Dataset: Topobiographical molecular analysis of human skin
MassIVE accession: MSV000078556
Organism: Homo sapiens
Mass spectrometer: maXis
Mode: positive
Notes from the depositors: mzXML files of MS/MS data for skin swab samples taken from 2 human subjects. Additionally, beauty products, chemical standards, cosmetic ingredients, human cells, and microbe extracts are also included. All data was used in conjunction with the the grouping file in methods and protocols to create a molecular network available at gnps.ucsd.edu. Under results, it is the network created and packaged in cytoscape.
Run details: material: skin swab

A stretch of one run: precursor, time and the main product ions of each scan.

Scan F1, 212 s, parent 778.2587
dominant (above 50% of base peak): 181.0476
major (15-50%): 182.0499, 343.0993, 401.1617
minor (4-15%): 97.0631, 157.0976, 167.0691, 169.1002, 173.0580, 199.0559, 265.1045, 291.1100, 321.0883, 325.0915, 365.1269, 402.1575, 465.2075, 646.2070

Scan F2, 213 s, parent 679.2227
dominant (above 50% of base peak): 337.1045, 365.1337
major (15-50%): 366.1380
minor (4-15%): 105.0336, 107.0470, 133.0994, 150.0613, 201.0070, 255.0174, 272.1712, 281.1625, 335.1308, 336.1851, 337.2024, 338.1107, 339.9283, 365.1902, 391.9423

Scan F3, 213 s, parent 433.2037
dominant (above 50% of base peak): 307.1663
major (15-50%): 107.0475, 131.0498, 147.0791, 157.0652, 187.1112, 190.0616, 217.0887, 233.0772, 308.1699, 349.1790, 361.1760
minor (4-15%): 132.0472, 184.0876, 213.1247, 243.1047, 305.1472, 379.1878

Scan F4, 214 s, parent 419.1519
dominant (above 50% of base peak): 205.0844, 217.0849, 235.0943
major (15-50%): 117.0668, 145.0635, 156.0547, 167.0691, 173.0582, 190.0620, 206.0869, 218.0854, 247.0950, 265.1032, 330.1069, 383.1475, 401.1572
minor (4-15%): 351.1219, 371.1441

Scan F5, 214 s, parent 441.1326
dominant (above 50% of base peak): 112.9888, 135.1147, 151.0346, 160.0492, 168.0650, 197.0594, 201.0819, 205.0909, 245.1129, 249.0439, 249.1412, 278.1336, 305.1561, 326.1094, 386.1267, 418.1187, 438.2455, 439.2309

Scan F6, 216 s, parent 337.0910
dominant (above 50% of base peak): 335.1801
major (15-50%): 95.0832, 115.9754, 117.0871, 130.0807, 131.0485, 133.0590, 141.0532, 163.0336, 223.1385, 239.1470, 241.9870, 251.0391, 257.7744, 282.0768, 294.1881, 301.1479, 335.2159

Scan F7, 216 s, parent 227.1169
dominant (above 50% of base peak): 163.1113, 209.1174
major (15-50%): 105.0309, 107.0473, 107.0831, 121.0658, 121.1003, 135.1148, 145.0985, 149.0546, 156.0527, 181.1183, 209.1516
minor (4-15%): 97.0258, 119.0839, 135.0800, 150.0661, 168.1037

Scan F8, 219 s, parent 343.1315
dominant (above 50% of base peak): 163.0735
major (15-50%): 105.0321, 164.0761
minor (4-15%): 131.0894, 152.1091, 181.0429, 309.1686

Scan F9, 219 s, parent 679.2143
dominant (above 50% of base peak): 337.1028, 365.1330
major (15-50%): 338.1050, 366.1402
minor (4-15%): 105.0336, 167.0645, 181.0464, 191.1029, 269.1457, 335.1542, 337.1968, 339.1118, 341.1757, 365.1955, 367.1487, 367.2092, 521.7966, 596.6891

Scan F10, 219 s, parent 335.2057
dominant (above 50% of base peak): 149.0587, 150.0613
major (15-50%): 105.0306, 113.1241, 139.0743, 141.0932, 141.1121, 147.1144, 160.9989, 187.1130, 192.0678, 297.0936, 299.2046, 302.1594, 303.1070, 317.2048, 318.2161, 333.1344

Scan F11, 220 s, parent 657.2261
dominant (above 50% of base peak): 181.0481
major (15-50%): 343.1002
minor (4-15%): 165.0911, 182.0521, 199.0593, 207.0964, 297.1460, 315.1575, 321.1412, 333.1409, 339.1581, 344.1070, 363.1563, 392.2257

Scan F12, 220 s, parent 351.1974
dominant (above 50% of base peak): 151.0908, 349.1588, 349.1955
major (15-50%): 117.0140, 123.0492, 168.9735, 171.1072, 198.0598, 200.1273, 213.1261, 220.1283, 237.1190, 245.0584, 313.0838, 333.1300, 334.0233, 337.0861, 348.9980

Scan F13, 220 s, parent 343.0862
dominant (above 50% of base peak): 105.0320, 163.0738
major (15-50%): 164.0765
minor (4-15%): 104.0599, 113.0590, 123.0751, 125.0916, 129.0916, 172.1073, 175.0725, 181.0457, 200.0907, 211.1641, 221.0850, 241.1619, 283.0224, 291.1880, 326.1921

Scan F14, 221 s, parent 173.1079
dominant (above 50% of base peak): 155.1054
major (15-50%): 95.0846, 109.1001, 137.0957
minor (4-15%): 91.0525, 93.0688, 99.0434, 100.0433, 110.1047, 111.0411, 113.0586, 119.0856, 120.0870, 127.1113, 135.0780, 138.0938, 154.9966, 156.1110

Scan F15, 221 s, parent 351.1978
dominant (above 50% of base peak): 349.1962
major (15-50%): 105.0308, 125.0933, 167.0564, 175.0042, 179.1261, 185.1196, 188.0717, 207.1392, 211.1348, 231.0569, 231.0780, 250.1108, 263.1230, 265.1069, 267.0690, 299.0573, 335.1836

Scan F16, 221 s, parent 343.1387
dominant (above 50% of base peak): 163.0732
major (15-50%): 105.0325, 155.1069
minor (4-15%): 95.0716, 106.0369, 109.0653, 119.0812, 123.1155, 127.1041, 149.0645, 164.0754, 207.0901, 231.1989, 240.2398, 271.1327, 293.2058, 311.2153, 322.1046

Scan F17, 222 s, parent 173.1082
dominant (above 50% of base peak): 155.1052
major (15-50%): 95.0847, 109.0997, 119.0848, 137.0939, 156.1077
minor (4-15%): 91.0539, 93.0692, 99.0435, 111.0781, 113.0577, 115.0540, 124.0437, 125.0933, 127.1094, 138.1005, 145.0658, 153.0227

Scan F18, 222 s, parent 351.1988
dominant (above 50% of base peak): 349.1994
major (15-50%): 107.0893, 108.0502, 109.1014, 127.0801, 131.0780, 163.0767, 183.1080, 195.0921, 209.1482, 224.0660, 224.0898, 230.0937, 242.1107, 267.0526, 272.1057, 309.1843, 335.2199

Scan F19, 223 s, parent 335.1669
dominant (above 50% of base peak): 149.0567, 150.0624, 183.1007, 255.1576
major (15-50%): 105.0706, 143.0934, 167.0279, 185.0464, 201.1114, 222.0823, 232.1156, 242.9497, 278.1270, 295.0206, 301.1890, 321.1843, 333.1670, 333.2000

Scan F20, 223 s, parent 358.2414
dominant (above 50% of base peak): 163.0736
major (15-50%): 105.0319
minor (4-15%): 129.0667, 153.0718, 161.0947, 164.0756, 179.0704, 203.1055, 206.0915, 207.1317, 242.0797, 251.0673, 251.1712, 293.0467, 295.0923, 307.1842, 323.1657, 329.0976

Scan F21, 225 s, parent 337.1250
dominant (above 50% of base peak): 335.1806
major (15-50%): 92.0562, 107.0851, 111.0435, 111.0780, 115.0906, 136.0777, 147.0661, 176.0681, 183.0990, 203.1508, 226.0940, 235.1291, 239.1375, 247.0667, 255.1572, 257.2636, 275.2629

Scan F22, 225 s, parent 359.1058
dominant (above 50% of base peak): 163.0744
major (15-50%): 105.0322
minor (4-15%): 164.0760

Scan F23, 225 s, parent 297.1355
dominant (above 50% of base peak): 177.0891, 237.0889, 279.1356
major (15-50%): 209.1145, 211.0714, 214.0907, 223.0723, 224.0716, 257.2458, 261.1223, 275.2583, 280.1349
minor (4-15%): 169.9984, 189.0666, 199.0734, 225.0888, 238.0894, 251.1018

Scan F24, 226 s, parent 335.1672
dominant (above 50% of base peak): 149.0572, 150.0608
major (15-50%): 105.0322, 105.0743, 139.0531, 139.0719, 143.0006, 151.0956, 167.1204, 173.1390, 181.0867, 190.0780, 237.1096, 270.1544, 276.0915, 280.1374, 315.1873, 316.1163

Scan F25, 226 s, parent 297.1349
dominant (above 50% of base peak): 177.0912, 279.1351
major (15-50%): 109.0984, 125.0589, 128.0598, 195.1328, 199.0738, 209.1137, 210.1181, 211.0721, 221.0922, 223.0704, 237.0871, 252.1134, 257.2447, 280.1387, 281.1424, 295.0651

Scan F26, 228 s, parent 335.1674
dominant (above 50% of base peak): 105.0314, 149.0589, 150.0612, 333.1676
major (15-50%): 106.0335, 109.0631, 161.0569, 191.0798, 209.0733, 260.1898, 267.0654, 295.1673, 313.1224, 317.1033, 317.2131, 321.2983, 333.1313, 333.2033

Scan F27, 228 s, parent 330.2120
dominant (above 50% of base peak): 149.0581, 295.1890
major (15-50%): 105.0326, 209.1165, 296.1901
minor (4-15%): 79.9591, 98.1019, 125.0588, 147.0830, 150.0620, 152.0576, 163.1528, 201.0790, 201.1354, 270.1380, 277.1815, 293.1704, 314.0941

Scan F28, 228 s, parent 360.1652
dominant (above 50% of base peak): 163.0736
major (15-50%): 105.0325
minor (4-15%): 106.0344, 164.0759

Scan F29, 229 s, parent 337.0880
dominant (above 50% of base peak): 335.1814
major (15-50%): 97.0258, 105.0326, 107.0708, 110.9523, 132.9717, 147.0782, 150.0612, 152.0993, 177.0906, 198.0681, 199.9754, 201.1213, 226.0612, 240.0978, 267.0284, 290.1778, 295.0227

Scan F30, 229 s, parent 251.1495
dominant (above 50% of base peak): 105.0303, 108.9946, 113.0331, 120.0855, 128.0568, 128.1131, 139.1094, 146.0672, 153.0669, 160.9862, 175.1066, 179.1363, 189.1226, 193.1576, 235.0874, 249.1179, 249.1459, 249.1775
